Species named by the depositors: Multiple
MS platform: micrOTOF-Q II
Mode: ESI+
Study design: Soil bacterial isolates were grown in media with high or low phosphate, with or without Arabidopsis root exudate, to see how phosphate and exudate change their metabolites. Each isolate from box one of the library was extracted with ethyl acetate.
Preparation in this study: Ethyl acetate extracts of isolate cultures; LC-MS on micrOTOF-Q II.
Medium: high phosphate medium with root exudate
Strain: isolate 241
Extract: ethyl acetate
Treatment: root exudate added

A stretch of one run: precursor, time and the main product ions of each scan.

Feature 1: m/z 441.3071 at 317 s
315.1591 4
399.3191 4
437.3262 40
438.3298 100
439.3440 30

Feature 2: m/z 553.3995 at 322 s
244.1816 9
245.1703 8
270.2880 5
299.3602 6
311.1633 8
311.2958 8
550.6277 58
551.3781 41
551.6359 28
553.3937 100

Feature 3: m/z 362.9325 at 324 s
158.9623 40
284.2949 67
300.8929 100

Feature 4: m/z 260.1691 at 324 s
142.0600 7
147.0677 5
175.0652 11
176.0701 6
260.1670 100

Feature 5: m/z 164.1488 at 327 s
120.0808 19
134.0982 73
135.1036 46
148.1133 13
149.1175 100
150.1294 11

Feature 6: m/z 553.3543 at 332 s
298.3498 12
299.3482 5
441.2146 17
497.2753 93
498.2799 26
550.6288 100
551.3989 5
551.6304 65

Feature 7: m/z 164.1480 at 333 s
120.0823 18
134.0977 41
135.1057 46
136.1075 26
148.1169 15
149.1201 100
150.1226 13

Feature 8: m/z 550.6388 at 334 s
244.1682 100
245.1702 39
246.1783 7
298.3448 31
299.3517 11
481.4087 7
497.2729 24
508.3526 10
547.4146 9
548.4678 13

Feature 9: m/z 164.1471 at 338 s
132.0678 3
134.0979 27
135.1058 23
136.1060 5
149.1228 33
150.1259 5
164.1460 100

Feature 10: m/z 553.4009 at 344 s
313.1841 100
314.1869 13
315.1818 5
550.6288 7
551.6324 4

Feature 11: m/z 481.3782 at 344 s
263.2007 100
264.2068 24
312.1795 8
313.1791 75
314.1840 10
315.1783 8

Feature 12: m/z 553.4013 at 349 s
313.1835 100
314.1862 14
315.1813 5
550.6291 6

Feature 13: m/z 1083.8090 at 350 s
263.1999 5
313.1817 100
314.1853 11
315.1820 6
553.3865 90
554.3913 31
555.3922 11

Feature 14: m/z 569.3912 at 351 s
158.9654 3
226.9558 4
227.9647 4
322.8659 3
401.1945 9
430.3025 4
526.4292 2
567.2896 3
567.4533 4
569.3857 100

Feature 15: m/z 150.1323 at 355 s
134.0957 11
135.1042 100
136.1083 8

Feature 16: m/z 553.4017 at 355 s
311.2902 7
313.1824 87
314.1843 20
550.6268 100
551.4089 6
551.6326 60

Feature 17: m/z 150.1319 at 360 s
120.1023 4
134.1175 14
135.1263 100
136.1278 13

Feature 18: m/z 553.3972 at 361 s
312.2272 44
313.2326 64
314.2419 17
315.2313 6
550.7177 100
551.4873 7
551.7208 63

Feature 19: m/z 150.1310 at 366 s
134.1280 18
135.1363 100
136.1378 15

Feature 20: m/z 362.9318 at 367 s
159.0028 78
227.0061 100
300.9637 40

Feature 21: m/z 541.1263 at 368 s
266.0337 82
497.4993 100
537.5210 52
538.5408 68
538.6708 92
539.5541 66

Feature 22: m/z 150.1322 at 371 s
120.0913 4
134.1082 11
135.1164 100
136.1204 7

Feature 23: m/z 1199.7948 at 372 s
219.1949 66
220.1973 22
259.1922 8
676.4069 9
898.6719 10
899.6813 28
900.6811 10
919.6514 7
921.6637 100
922.6672 56
923.6746 18
924.6678 7
1197.8673 76

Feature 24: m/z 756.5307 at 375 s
150.1453 42
496.0849 34
582.8196 22
592.2016 32
696.4094 35
712.4348 100
713.4314 26
714.4473 23

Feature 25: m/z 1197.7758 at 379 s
259.2661 15
431.0657 9
608.6373 100
609.6418 50
610.6432 8
895.9058 5
897.9075 6
898.9246 7
919.9253 4
920.9040 4
922.9154 8
1194.1655 14
1195.1587 8
1196.1760 91

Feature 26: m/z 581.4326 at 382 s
263.2950 7
291.3341 6
313.2935 100
314.2984 19
315.2894 6
341.3360 92
342.3387 20
343.3381 10

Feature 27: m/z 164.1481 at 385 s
134.1403 31
135.1500 53
146.1479 7
149.1736 100

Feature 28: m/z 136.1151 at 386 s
121.1305 100

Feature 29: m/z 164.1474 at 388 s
134.0956 13
135.1055 27
136.1094 4
148.1140 10
149.1220 42
164.1460 100

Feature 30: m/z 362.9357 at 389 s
158.9632 100
